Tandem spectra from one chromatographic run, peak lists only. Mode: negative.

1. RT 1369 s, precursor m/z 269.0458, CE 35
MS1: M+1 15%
Ion m/z,intensity
132.8303,0.043
148.9791,0.167
150.9686,0.160
167.1158,0.038
169.0093,0.049
181.1577,0.084
183.1100,0.087
197.1980,0.045
201.1270,0.159
223.1238,0.815
225.0969,1.000
226.0820,0.101
227.0572,0.132
251.1143,0.081

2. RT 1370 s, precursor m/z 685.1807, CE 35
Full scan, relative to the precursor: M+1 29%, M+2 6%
Ion m/z,intensity
217.0914,0.038
321.9015,0.051
345.0483,0.046
346.2866,0.071
363.1055,0.093
521.1312,0.075
522.2159,0.306
538.9250,0.117
581.1025,0.104
582.2195,0.177
625.3788,0.078
644.3447,0.060
667.1423,0.354
668.1154,1.000

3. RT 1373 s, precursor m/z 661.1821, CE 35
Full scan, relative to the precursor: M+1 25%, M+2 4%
Ion m/z,intensity
317.1951,0.037
411.2676,0.034
429.2474,0.040
435.1057,0.057
453.1215,0.076
471.1453,0.824
513.2565,0.160
567.1674,0.193
569.1625,0.050
585.2695,0.439
601.1984,0.147
619.2929,0.117
629.1639,1.000
643.1972,0.250

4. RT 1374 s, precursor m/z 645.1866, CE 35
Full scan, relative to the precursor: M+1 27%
Ion m/z,intensity
265.0367,0.157
305.2564,0.050
397.2346,0.224
415.1521,0.215
467.2418,0.077
485.4704,0.046
513.3221,0.058
515.3926,0.072
529.2949,0.075
555.3378,0.132
587.2203,0.989
605.2967,1.000
615.2686,0.736
628.9587,0.066

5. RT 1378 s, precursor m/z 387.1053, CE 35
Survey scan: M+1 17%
Ion m/z,intensity
123.0489,0.030
138.0183,0.080
153.0848,0.307
197.1154,0.220
225.0755,0.436
267.0258,0.147
327.0953,0.032
341.1472,1.000

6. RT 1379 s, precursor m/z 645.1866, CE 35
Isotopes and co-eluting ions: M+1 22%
Ion m/z,intensity
265.1551,0.331
283.2646,0.118
397.1353,0.152
415.2583,0.318
453.1196,0.096
511.2352,0.103
515.2999,0.121
529.1825,0.106
555.1734,0.095
573.0787,0.084
587.3181,1.000
605.3555,0.834
615.1345,0.493
629.1715,0.096

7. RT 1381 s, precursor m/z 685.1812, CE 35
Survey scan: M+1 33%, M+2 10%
Ion m/z,intensity
216.9038,0.025
303.1313,0.043
321.1524,0.052
345.0725,0.053
363.0686,0.036
521.1474,0.284
539.1420,0.067
581.2064,0.165
625.2379,0.230
667.2133,1.000

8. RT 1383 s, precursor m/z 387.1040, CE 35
Ion m/z,intensity
138.0896,0.075
153.0342,0.331
197.1020,0.128
225.1050,0.429
267.0051,0.163
341.2140,1.000
369.4313,0.030

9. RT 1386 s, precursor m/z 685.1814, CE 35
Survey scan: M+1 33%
Ion m/z,intensity
303.0302,0.060
321.0480,0.041
345.1065,0.051
363.0814,0.040
479.0435,0.032
521.1319,0.261
538.8972,0.053
581.2155,0.153
625.2761,0.128
667.2118,1.000

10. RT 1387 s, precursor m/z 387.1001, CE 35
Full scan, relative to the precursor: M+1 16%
Ion m/z,intensity
122.9769,0.036
138.0823,0.063
153.0836,0.365
160.9990,0.022
197.1293,0.193
225.0636,0.508
267.0753,0.192
297.1349,0.032
327.1606,0.028
341.2048,1.000
369.2189,0.035

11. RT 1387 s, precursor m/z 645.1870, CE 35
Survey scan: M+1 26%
Ion m/z,intensity
380.9987,0.035
435.0901,0.025
453.1496,0.141
471.0395,0.024
513.2316,0.243
525.3796,0.024
553.1909,0.024
567.2731,0.228
585.1685,1.000
603.2343,0.053

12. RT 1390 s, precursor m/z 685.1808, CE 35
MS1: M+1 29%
Ion m/z,intensity
217.0638,0.030
303.0144,0.070
320.9586,0.050
345.0051,0.093
363.0671,0.041
521.1136,0.274
539.0281,0.061
581.2037,0.283
625.2073,0.124
667.1717,1.000

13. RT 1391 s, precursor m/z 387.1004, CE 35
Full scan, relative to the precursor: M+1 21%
Ion m/z,intensity
122.9669,0.037
137.9253,0.059
153.0586,0.480
163.0721,0.022
197.1096,0.230
225.1123,0.518
267.0667,0.242
314.9186,0.023
327.1211,0.049
341.1335,1.000
343.2618,0.034

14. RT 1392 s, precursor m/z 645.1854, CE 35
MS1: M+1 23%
Ion m/z,intensity
381.2544,0.072
402.8616,0.023
435.0491,0.037
453.1324,0.084
513.1335,0.347
535.3359,0.029
567.3104,0.309
585.2236,1.000
603.2670,0.098

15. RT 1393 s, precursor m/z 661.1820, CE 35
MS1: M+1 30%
Ion m/z,intensity
393.0295,0.040
453.1165,0.075
471.1829,0.734
495.1985,0.063
507.0738,0.040
513.2958,0.227
567.1475,0.135
568.9794,0.044
585.1958,0.494
601.2288,0.153
611.2665,0.064
619.1893,0.150
629.1540,1.000
643.2005,0.240

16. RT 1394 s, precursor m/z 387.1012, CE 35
Ion m/z,intensity
123.1145,0.048
138.0306,0.060
153.0526,0.428
195.1538,0.039
197.0350,0.196
225.0382,0.519
266.9944,0.230
297.1515,0.027
327.1238,0.028
341.1743,1.000
342.2388,0.021

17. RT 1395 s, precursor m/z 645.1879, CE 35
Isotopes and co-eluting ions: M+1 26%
Ion m/z,intensity
260.8688,0.024
317.1324,0.022
321.1526,0.022
453.1580,0.107
481.1138,0.030
513.1777,0.362
535.4344,0.032
567.3060,0.313
585.1645,1.000
603.4572,0.152

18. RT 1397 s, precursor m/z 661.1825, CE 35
Ion m/z,intensity
411.1982,0.045
453.1017,0.062
471.1077,0.758
495.2846,0.059
513.1903,0.208
525.3553,0.036
535.0381,0.047
567.2970,0.173
585.2668,0.457
601.3353,0.104
617.3240,0.030
619.2651,0.135
629.1417,1.000
643.1469,0.251

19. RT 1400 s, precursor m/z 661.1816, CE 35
Ion m/z,intensity
317.0729,0.027
411.2982,0.029
453.2074,0.067
471.1681,0.735
495.2662,0.049
513.2241,0.217
567.2669,0.124
585.2933,0.471
587.0774,0.034
601.1985,0.051
611.1646,0.036
619.1198,0.110
629.2483,1.000
643.2328,0.307

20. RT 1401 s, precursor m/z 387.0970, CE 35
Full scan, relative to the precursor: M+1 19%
Ion m/z,intensity
122.9584,0.046
138.0790,0.057
153.0671,0.405
182.0907,0.029
197.0982,0.154
225.1053,0.575
267.1117,0.230
341.1895,1.000

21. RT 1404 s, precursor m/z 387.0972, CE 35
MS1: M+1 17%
Ion m/z,intensity
123.0044,0.079
138.1186,0.079
153.0328,0.784
181.9961,0.024
195.0501,0.025
197.1144,0.286
225.1283,0.904
239.1329,0.025
267.1163,0.409
298.9685,0.020
327.1185,0.031
341.2128,1.000

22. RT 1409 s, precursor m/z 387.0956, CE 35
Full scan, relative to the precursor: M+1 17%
Ion m/z,intensity
122.9200,0.102
138.0374,0.127
153.0387,0.751
197.0984,0.353
225.0960,0.871
267.1016,0.412
327.1565,0.046
341.0889,1.000

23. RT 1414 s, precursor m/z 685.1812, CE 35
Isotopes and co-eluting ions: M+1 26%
Ion m/z,intensity
217.1910,0.020
303.1188,0.056
321.0717,0.053
345.0032,0.049
363.1131,0.042
437.2089,0.023
521.2299,0.199
539.0527,0.095
581.1551,0.190
625.0966,0.135
667.1725,1.000

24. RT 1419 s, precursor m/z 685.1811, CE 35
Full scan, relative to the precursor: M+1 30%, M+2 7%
Ion m/z,intensity
303.1534,0.060
321.0691,0.055
344.9927,0.043
363.0406,0.054
437.2300,0.025
521.2204,0.206
539.1065,0.080
581.1426,0.223
625.2161,0.099
643.2745,0.024
667.0528,1.000

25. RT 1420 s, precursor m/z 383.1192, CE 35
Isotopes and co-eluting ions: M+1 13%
Ion m/z,intensity
112.9983,0.261
156.9920,0.155
161.0379,0.160
174.9615,0.199
207.1136,0.324
251.2372,0.069
299.1987,0.133
321.1440,0.197
323.1785,0.738
337.0778,0.198
341.1011,1.000
347.0300,0.074
352.9737,0.076
365.0879,0.422

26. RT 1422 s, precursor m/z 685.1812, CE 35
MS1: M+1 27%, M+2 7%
Ion m/z,intensity
303.0103,0.043
321.0425,0.055
345.0818,0.056
363.0446,0.057
521.1289,0.193
539.0613,0.053
581.2142,0.211
625.2330,0.111
667.1323,1.000

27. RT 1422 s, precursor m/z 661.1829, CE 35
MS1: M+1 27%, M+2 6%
Ion m/z,intensity
411.1433,0.052
453.0388,0.054
471.2328,0.683
495.1165,0.075
513.2359,0.184
525.2239,0.022
567.1598,0.086
585.3017,0.455
601.0601,0.082
611.0730,0.050
619.2203,0.067
629.2387,1.000
643.2190,0.272

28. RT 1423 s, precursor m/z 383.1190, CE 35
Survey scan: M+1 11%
Ion m/z,intensity
112.9315,0.104
129.1364,0.038
157.0468,0.107
161.1062,0.093
174.8820,0.188
207.1115,0.403
265.3134,0.052
321.3043,0.158
323.2281,0.618
337.0061,0.039
339.2836,0.105
341.2531,1.000
347.1288,0.046
365.2383,0.275

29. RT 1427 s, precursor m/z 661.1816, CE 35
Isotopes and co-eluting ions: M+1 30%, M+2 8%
Ion m/z,intensity
381.1298,0.034
411.2452,0.053
435.3464,0.026
453.1570,0.055
471.1290,0.703
495.2853,0.061
513.1995,0.168
567.2042,0.120
568.9971,0.053
585.1818,0.405
601.2711,0.108
619.2852,0.148
629.2428,1.000
643.1931,0.268

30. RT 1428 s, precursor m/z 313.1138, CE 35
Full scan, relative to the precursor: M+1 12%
Ion m/z,intensity
229.1221,0.022
267.1302,1.000
269.0246,0.025
295.0916,0.047
298.1973,0.062

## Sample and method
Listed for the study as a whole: Petroselinum crispum, blank sample
Mass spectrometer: LTQ-FT (Thermo Fisher Scientific)
Run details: organism: Petroselinum crispum; tissue: shoot; treatment: greenhouse grown; cultivar: Paramount
Title: LC-MS analysis of parsley
Repository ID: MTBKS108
